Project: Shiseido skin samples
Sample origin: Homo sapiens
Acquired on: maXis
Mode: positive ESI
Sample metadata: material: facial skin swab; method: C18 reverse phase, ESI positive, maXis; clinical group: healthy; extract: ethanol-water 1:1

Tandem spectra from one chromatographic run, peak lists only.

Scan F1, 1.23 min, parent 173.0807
strong (>30%): 173.0794
medium (5-30%): 84.9612 104.0095 113.9631 133.9785 142.9917 154.0721 155.1213

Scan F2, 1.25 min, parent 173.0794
strong (>30%): 173.0815
medium (5-30%): 131.9266 133.9837 136.9460 139.0088 152.9561 155.0168 156.9638 157.0136

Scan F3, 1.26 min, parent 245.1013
strong (>30%): 245.0998
medium (5-30%): 118.0832 203.0800 229.1042
weak (<5%): 217.0658

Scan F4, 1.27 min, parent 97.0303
strong (>30%): 97.0062
medium (5-30%): 97.0299

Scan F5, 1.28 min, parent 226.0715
strong (>30%): 226.0692
medium (5-30%): 125.1001 163.0988 184.9658 202.9786 203.0510 207.0212 207.0628

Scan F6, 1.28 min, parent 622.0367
strong (>30%): 622.0276
medium (5-30%): 223.9691 228.9135 247.9327 247.9464 272.9357 274.9248 289.9514 292.8636 371.0341 395.9772 407.9301 431.8828 433.9692 441.2498 443.6886 470.7820 513.9177 518.6978 524.8483 552.1491 555.7902 558.9452 602.0258 611.4943
weak (<5%): 321.3176 604.8937

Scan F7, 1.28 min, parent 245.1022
strong (>30%): 245.0997
medium (5-30%): 105.0358 118.0831 134.9438 182.9375 185.0433 191.0599 191.9338 209.9307 229.1178

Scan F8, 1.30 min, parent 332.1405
strong (>30%): 237.0644
medium (5-30%): 130.0872 149.0563 191.0587 209.0730 219.0527 221.0527 278.8900 279.8524 285.0853 294.9129 305.0507 308.8856

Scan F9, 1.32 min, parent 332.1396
strong (>30%): 219.0521 237.0695 294.9180
medium (5-30%): 102.9745 149.0683 167.1460 173.0454 188.0247 191.1205 218.0719 225.1239 225.8899 243.1418 244.1145 266.9560 268.1590 285.3425 285.8586 295.9239 312.9425 330.1526 332.1369

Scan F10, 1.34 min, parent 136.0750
strong (>30%): 136.0734
medium (5-30%): 77.0586 109.0606 117.0382 117.0918
weak (<5%): 91.0554

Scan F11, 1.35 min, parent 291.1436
strong (>30%): 291.1424
medium (5-30%): 157.0841
weak (<5%): 86.0950 136.0448 179.0724 179.0970 195.0228 202.0719 217.0681 226.0557 230.9373 234.0535 242.9057 245.0909 254.9175 273.2452

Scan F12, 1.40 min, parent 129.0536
strong (>30%): 98.5357 129.0560

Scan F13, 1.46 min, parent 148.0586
strong (>30%): 84.9500 96.0314 124.0052 126.0527 134.9941

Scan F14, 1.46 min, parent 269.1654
strong (>30%): 157.0853
medium (5-30%): 107.0769 133.0845 135.1026 145.0855 150.0996 151.0988 157.1176 182.0373 195.1197 198.9544 221.9706 223.1100 224.8999 225.1397 234.9530 239.1521 251.1155 252.9079 252.9579 261.0050 267.0744
weak (<5%): 214.9156 233.0708

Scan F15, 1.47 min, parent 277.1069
strong (>30%): 277.1054
medium (5-30%): 155.0897 175.1096 233.1337 234.9581 235.0274 236.9147 249.0956 252.9605 260.0880 266.9456
weak (<5%): 231.9277 260.2009

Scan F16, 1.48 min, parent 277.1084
strong (>30%): 277.1064
medium (5-30%): 149.0115 207.0523 216.0560 230.9207 237.0704 241.1382 244.0876 248.1438 251.0807 259.2033
weak (<5%): 183.1113 218.2253 263.1040

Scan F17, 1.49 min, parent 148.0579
strong (>30%): 105.0268 110.0094 130.0052 139.0527 142.9837
medium (5-30%): 115.0056
weak (<5%): 140.8864

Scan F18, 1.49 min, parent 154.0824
strong (>30%): 130.9868 132.0408 136.0730 136.9534
medium (5-30%): 150.9185

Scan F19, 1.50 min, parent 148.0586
strong (>30%): 105.0380 139.0509 148.0572
medium (5-30%): 87.0463 110.9773

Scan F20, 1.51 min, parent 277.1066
strong (>30%): 277.1058
medium (5-30%): 90.0547 187.1079 198.9572 205.0173 216.9353 219.0170 219.0617 233.0704 234.9560 236.9527 249.0153 251.0766 257.0431 258.2500 258.9645 269.9284
weak (<5%): 257.2418 259.1291

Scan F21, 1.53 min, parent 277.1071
strong (>30%): 277.1043
medium (5-30%): 117.9338 183.0554 189.0525 199.0059 218.9400 234.0700 234.9538 251.0228 252.9660 266.9506 271.7319 275.0912
weak (<5%): 242.9462 249.9286

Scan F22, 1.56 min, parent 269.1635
strong (>30%): 157.0840
medium (5-30%): 101.0589 157.1626 216.9406 225.0730 234.9484 239.9319 251.1575

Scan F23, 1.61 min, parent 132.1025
strong (>30%): 113.9650 132.1053
medium (5-30%): 76.0635 86.0953

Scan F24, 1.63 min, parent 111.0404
strong (>30%): 79.0193 90.9462 97.0287

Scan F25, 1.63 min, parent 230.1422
strong (>30%): 99.9871 116.0718 140.1062 230.1410
medium (5-30%): 83.0321 95.0878 123.0789 167.0698 173.9557 227.0860

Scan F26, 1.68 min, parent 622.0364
strong (>30%): 622.0341
medium (5-30%): 225.9318 229.9207 287.9476 291.9352 327.9702 349.9661 349.9931 351.9567 378.7975 393.9739 394.8435 413.9686 438.3492 446.0773 446.8448 446.8867 456.8664 475.9874 518.8042 519.7981 531.3516 540.0060 557.6964 597.4755
weak (<5%): 168.1659

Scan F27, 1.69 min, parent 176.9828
strong (>30%): 158.0006 158.9808 159.1003 159.9742 171.9907 174.9847
medium (5-30%): 159.0054 176.9831

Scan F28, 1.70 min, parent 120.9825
strong (>30%): 84.9598 102.9744 120.9812
medium (5-30%): 79.0209 85.9640 103.0388

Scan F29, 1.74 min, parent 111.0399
strong (>30%): 79.0200 88.0214 93.0486 97.0302

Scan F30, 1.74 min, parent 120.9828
strong (>30%): 84.9596 102.9707 120.9809
medium (5-30%): 85.0939 88.0226 89.0246 92.0313

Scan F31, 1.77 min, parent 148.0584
strong (>30%): 139.0524
medium (5-30%): 104.0312 113.0354 115.0051 126.0419 130.9630 132.0026 135.0523 139.1544 145.0147 148.0559

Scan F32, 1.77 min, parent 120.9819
strong (>30%): 84.9604 120.9812
medium (5-30%): 86.0144 88.0233 102.0107 102.9688

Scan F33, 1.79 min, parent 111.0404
strong (>30%): 74.9719 91.0326 95.9557 99.0126
medium (5-30%): 88.0199

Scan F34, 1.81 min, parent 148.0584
strong (>30%): 139.0519 148.0570
medium (5-30%): 104.0328 114.0484 117.0389 128.9592 128.9869 134.9747 137.0109
weak (<5%): 118.1282

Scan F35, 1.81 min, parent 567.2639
strong (>30%): 261.1322
medium (5-30%): 262.1325 268.9317 411.8386 471.4034 535.2547 547.5208 548.0471
weak (<5%): 225.0040 437.0023 448.0172 464.8698 491.1635 498.9055 521.2624

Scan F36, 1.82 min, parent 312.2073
strong (>30%): 239.1469
medium (5-30%): 177.1119 182.9881 219.0803 257.9610 260.0887 277.0997 283.0912 287.9290 294.9191 299.0480 310.0833

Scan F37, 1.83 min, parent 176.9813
strong (>30%): 89.0631 89.9400 136.0820 139.0404 151.9895 159.0730 159.9663 174.9866 176.9816
medium (5-30%): 110.0709 114.0935 137.9714

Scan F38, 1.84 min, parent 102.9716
strong (>30%): 84.9617 88.0261

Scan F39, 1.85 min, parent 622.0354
strong (>30%): 622.0287
medium (5-30%): 186.9612 244.9502 267.9418 269.9350 273.9816 276.1305 285.9508 289.9450 294.0751 306.8437 334.9248 375.1516 394.8370 413.9696 437.9691 438.3911 446.1806 455.9901 466.1447 475.1767 476.0047 482.8970 510.9171 538.1541 540.0057 576.9257 588.7948

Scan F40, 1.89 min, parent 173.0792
strong (>30%): 173.0782
medium (5-30%): 116.9325 146.0915
weak (<5%): 134.0074

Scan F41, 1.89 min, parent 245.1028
strong (>30%): 245.0995
medium (5-30%): 172.1194 177.0065 186.0849 208.9289 211.0245 215.0219 241.1292

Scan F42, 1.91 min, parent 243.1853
strong (>30%): 102.0921 105.0336 193.1356 202.1085 203.9485 243.1835
medium (5-30%): 96.0436 123.1071 145.0485 203.1080 209.1282

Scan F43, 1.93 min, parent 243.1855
strong (>30%): 243.1844
medium (5-30%): 75.0511 102.0925 103.0953 128.1091 134.9423 145.0366 161.0695 182.0788 184.1695 193.1384 200.0513 202.1083 215.0788 219.0524 239.9349

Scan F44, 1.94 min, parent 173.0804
strong (>30%): 173.0796
medium (5-30%): 111.9842 142.9891 156.9739

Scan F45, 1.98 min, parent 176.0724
strong (>30%): 176.0699
medium (5-30%): 97.0094 132.0408 133.0155 139.9652 154.0602 156.9548 156.9767 157.0171 159.9694 169.0119
weak (<5%): 157.0821 170.9628

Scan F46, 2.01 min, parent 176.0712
strong (>30%): 154.0560 176.0711
medium (5-30%): 139.1167 139.9670 140.9530 144.0490 156.0617 158.9662 163.0281
weak (<5%): 136.0788

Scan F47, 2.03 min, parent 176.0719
strong (>30%): 176.0695
medium (5-30%): 125.0013 142.9814 149.0153 152.9706 154.0626 156.9660 157.9641 159.9742 172.0222
weak (<5%): 158.9578

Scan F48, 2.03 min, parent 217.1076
strong (>30%): 217.1050
medium (5-30%): 154.1261 193.0014 198.0114 198.0473 200.1274
weak (<5%): 105.0334 174.9912

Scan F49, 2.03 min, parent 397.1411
strong (>30%): 351.1312
medium (5-30%): 207.0563 265.0910 307.1099 351.1800 352.1344
weak (<5%): 200.1284 208.9258 231.1006 263.0972 299.0724

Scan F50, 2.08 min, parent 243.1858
strong (>30%): 102.0986 113.1146 123.1189 158.9962 192.0312 201.1365

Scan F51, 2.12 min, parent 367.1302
strong (>30%): 321.1222
medium (5-30%): 189.0440 207.0544 233.0697 251.0800 277.0967 322.1273
